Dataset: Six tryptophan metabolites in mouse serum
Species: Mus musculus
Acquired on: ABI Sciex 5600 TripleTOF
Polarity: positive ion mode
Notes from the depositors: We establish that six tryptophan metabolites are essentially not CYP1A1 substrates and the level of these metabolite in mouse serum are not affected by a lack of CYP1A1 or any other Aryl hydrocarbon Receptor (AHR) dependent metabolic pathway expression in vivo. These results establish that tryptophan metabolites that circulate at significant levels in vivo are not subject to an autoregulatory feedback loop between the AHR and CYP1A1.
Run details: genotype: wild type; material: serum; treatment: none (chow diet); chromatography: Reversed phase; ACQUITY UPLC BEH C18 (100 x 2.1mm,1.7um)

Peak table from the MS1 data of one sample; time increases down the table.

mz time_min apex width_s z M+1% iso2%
309.1299 6.74 1.1e2 31 - - -
790.4567 6.74 1.1e2 18 - - -
546.8074 6.74 1.1e2 31 - - -
153.0900 6.78 4.5e2 8 - - -
483.2743 6.78 4.4e2 28 - - -
245.0775 6.78 3.2e2 23 - - -
510.3203 6.78 3.2e2 21 - - -
784.4530 6.78 3.0e2 21 - - -
193.0826 6.78 2.9e2 13 - - -
122.0954 6.78 2.2e2 111 - - -
673.3830 6.78 1.8e2 16 - - -
251.1250 6.78 1.8e2 16 - - -
838.4743 6.78 1.7e2 49 2 124 -
825.4642 6.78 1.7e2 13 - - -
186.9546 6.78 1.7e2 28 - - -
149.0226 6.78 1.4e2 78 - - -
83.9963 6.78 1.4e2 80 - - -
98.9600 6.78 1.4e2 31 - - -
53.8441 6.78 1.0e2 57 - - -
683.3632 6.78 9.3e1 26 - - -
108.0800 6.78 9.2e1 67 - - -
832.4896 6.82 7.2e2 28 1 60 41
587.3346 6.82 5.2e2 21 2 86 -
943.5571 6.82 3.6e2 39 1 71 -
663.8716 6.82 2.8e2 18 2 66 -
55.0075 6.82 1.8e2 44 - - -
406.2585 6.82 1.4e2 23 - - -
124.0856 6.82 1.1e2 62 - - -
183.1007 6.87 1.0e3 13 - - -
137.0960 6.87 4.4e2 16 - - -
259.1533 6.87 3.4e2 21 - - -
719.4039 6.87 3.0e2 26 - - -
565.3507 6.87 2.4e2 18 2 92 -
657.8736 6.87 2.4e2 28 2 90 -
227.1257 6.87 2.4e2 39 - - -
576.3454 6.87 2.3e2 18 - - -
239.1258 6.87 2.2e2 28 - - -
738.3983 6.87 2.2e2 18 2 88 -
119.0852 6.87 2.1e2 26 - - -
602.3383 6.87 1.8e2 16 2 76 -
